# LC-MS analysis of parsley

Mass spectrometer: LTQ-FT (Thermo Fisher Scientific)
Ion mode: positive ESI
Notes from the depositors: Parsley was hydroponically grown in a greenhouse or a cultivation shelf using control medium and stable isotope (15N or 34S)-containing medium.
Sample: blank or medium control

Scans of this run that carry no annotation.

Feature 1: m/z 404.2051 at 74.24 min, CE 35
152.9792 9
306.2283 6
314.8531 5
327.2584 24
329.2716 5
337.3537 10
341.3069 44
355.2760 34
358.2836 8
369.2052 11
381.0158 6
385.4210 22
386.3808 61
387.2413 100

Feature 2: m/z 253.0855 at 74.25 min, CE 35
123.0579 1
129.0697 9
151.0312 100
152.0717 5
165.0443 2
166.9220 3
185.0842 2
197.1421 3
198.1408 3
211.2694 2
225.1308 9
235.0982 5
238.0905 11
239.1976 1

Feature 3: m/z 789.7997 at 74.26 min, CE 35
384.9846 27
441.0172 29
485.8128 28
627.1307 13
639.5887 18
706.3326 19
728.8490 23
744.3622 45
746.0546 21
752.5320 100
762.7815 15
769.7239 21
771.1302 87
772.1439 14

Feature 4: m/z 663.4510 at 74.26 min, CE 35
461.2512 1
495.3106 7
551.4182 54
607.4276 100
645.2513 8
654.1740 3

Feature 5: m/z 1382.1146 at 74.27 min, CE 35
1156.0399 100

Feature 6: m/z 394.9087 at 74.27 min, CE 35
268.9260 4
295.1225 3
300.7277 3
307.3120 3
321.3957 4
334.0683 4
335.2837 6
337.2327 3
348.1585 4
349.2300 5
353.8722 5
371.9568 3
376.4449 29
377.3066 100

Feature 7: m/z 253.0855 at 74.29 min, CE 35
103.0974 2
123.1029 2
129.0706 11
150.9928 100
152.0684 10
167.1743 5
169.1539 2
179.2045 4
185.1818 8
197.1413 8
225.0900 12
226.2001 3
231.7663 2
238.1828 12

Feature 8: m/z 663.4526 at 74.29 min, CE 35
445.4856 1
495.4470 5
551.3853 39
575.3510 1
607.4286 100
617.4795 1
635.9176 1
645.3680 7
646.1378 2

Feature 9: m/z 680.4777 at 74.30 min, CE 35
337.0753 20
347.2322 22
479.3596 16
508.1915 27
577.4191 21
580.7515 29
613.4152 31
634.1309 67
642.3716 23
649.2849 21
656.4581 18
661.5992 100
662.4108 47
672.1291 24

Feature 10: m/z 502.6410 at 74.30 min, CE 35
353.2112 100
418.3732 30
421.2143 49
425.2679 34
431.2122 24
442.1724 28
443.4766 28
445.6964 43
458.8404 31
466.8951 44
471.6861 37
483.4575 25
484.2779 34
485.4348 67

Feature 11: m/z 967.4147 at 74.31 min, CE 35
689.1524 70
698.9127 29
703.8817 100
710.3690 28
712.7123 90
717.5385 31
816.7392 45
831.5993 66
876.9137 82
889.2452 34
931.4240 56
935.0931 68
949.4211 71
959.4818 42

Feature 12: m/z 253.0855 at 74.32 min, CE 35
102.8559 2
119.0098 2
129.0038 5
151.0655 100
151.9909 9
182.8647 3
185.0829 3
190.1388 2
211.2028 2
225.2671 6
226.2864 3
231.8229 3
235.0685 2
238.0889 14

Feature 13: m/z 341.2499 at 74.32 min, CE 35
109.0882 4
121.0065 4
123.0334 1
135.0160 4
147.0205 2
149.1080 2
160.9937 2
175.0235 2
217.1382 2
231.0632 2
245.1933 2
247.2351 6
305.2371 3
323.2661 100

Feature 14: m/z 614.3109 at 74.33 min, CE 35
425.1967 9
451.0862 9
525.5091 10
535.3801 12
536.1889 19
553.4980 13
567.4688 9
570.1018 15
581.6517 12
590.4149 9
595.7476 100
596.5080 49
597.6111 11
605.3712 16

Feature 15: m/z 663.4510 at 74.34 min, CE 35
335.3441 1
495.3721 7
551.4015 45
607.4294 100
617.1333 1
621.4062 1
645.4084 5
646.1778 1
654.3013 2

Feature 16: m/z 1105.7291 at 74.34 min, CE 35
833.8973 32
844.5200 54
893.7957 19
949.0454 52
974.7280 30
983.2144 98
1050.6730 100
1077.1199 31
1081.8253 20
1093.9880 40
1100.9846 100

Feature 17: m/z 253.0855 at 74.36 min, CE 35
128.9767 9
150.9860 100
152.0175 14
179.2228 3
225.0501 7
226.1604 3
238.0642 21
239.0669 4
251.0345 3

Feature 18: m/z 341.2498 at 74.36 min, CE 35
107.0856 2
109.0549 2
121.0156 3
135.0417 4
146.9791 2
149.1035 2
157.0551 2
160.9955 2
173.0736 1
175.0663 2
217.1613 1
231.1640 2
305.2076 3
323.2715 100

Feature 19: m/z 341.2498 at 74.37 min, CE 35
247.2386 2
307.2242 4
325.3146 100

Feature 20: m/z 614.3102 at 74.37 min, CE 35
310.9913 15
379.0508 26
398.2722 23
434.8265 18
455.9866 21
507.4936 13
555.9395 17
568.1540 50
569.6609 40
578.0179 40
581.4125 25
582.6428 21
596.0682 100
597.3108 24

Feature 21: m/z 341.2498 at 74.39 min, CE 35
109.0548 2
121.0786 3
135.0881 4
146.9837 2
149.0741 3
161.1058 2
163.1985 2
203.2299 2
231.2683 1
247.2683 6
285.2057 2
299.3013 2
305.2434 3
323.2588 100

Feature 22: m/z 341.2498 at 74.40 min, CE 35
123.1050 1
173.1550 1
247.2118 2
307.2046 4
324.4005 10
325.3110 100

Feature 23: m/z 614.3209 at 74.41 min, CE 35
323.2528 10
381.3842 12
461.3267 10
525.1378 14
539.2827 24
556.5278 24
567.7296 20
570.5278 19
586.7714 24
595.3022 43
596.2928 100
597.4401 15
604.6721 10
605.4582 12

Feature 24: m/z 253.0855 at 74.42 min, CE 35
129.0466 11
150.9619 100
152.0018 13
167.0185 3
185.1152 3
197.1568 6
225.1339 7
237.9600 17
239.1257 4

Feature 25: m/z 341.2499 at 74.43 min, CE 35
247.1284 1
307.1579 4
324.3436 11
325.2910 100

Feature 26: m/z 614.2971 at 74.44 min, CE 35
250.9899 12
370.4072 30
441.3126 18
480.2611 36
524.8275 17
557.9477 21
568.2833 26
573.1352 21
578.1606 35
595.7257 100
596.9153 32
597.5733 25
604.7887 28
612.0474 14

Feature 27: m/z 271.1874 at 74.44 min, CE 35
97.1163 3
109.1063 3
129.0030 4
143.0829 4
154.8542 3
157.1399 8
171.1273 6
175.0989 3
193.1230 8
208.8853 5
230.0745 8
235.1912 4
253.2347 100
258.2703 5

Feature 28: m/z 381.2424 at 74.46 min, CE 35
163.1562 2
179.1465 2
293.3325 2
317.2332 2
321.3800 2
323.2816 3
327.1086 1
335.0335 3
339.9769 5
345.2040 2
362.4368 5
363.2658 100
364.3665 3
372.9657 2

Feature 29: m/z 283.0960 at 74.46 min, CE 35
133.1007 4
137.1405 4
151.0860 14
169.0672 4
236.9357 3
240.2042 49
241.1815 6
241.9981 7
247.3119 15
255.2620 4
265.1835 43
266.9862 5
268.1682 100
269.2870 13

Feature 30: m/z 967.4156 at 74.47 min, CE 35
532.6807 12
741.4426 11
843.3215 100
857.9238 11
868.4079 17
871.8890 66
900.6343 32
928.1035 45
930.7885 17
935.7499 18
940.5768 20
948.6241 59
949.2314 10
953.1420 10
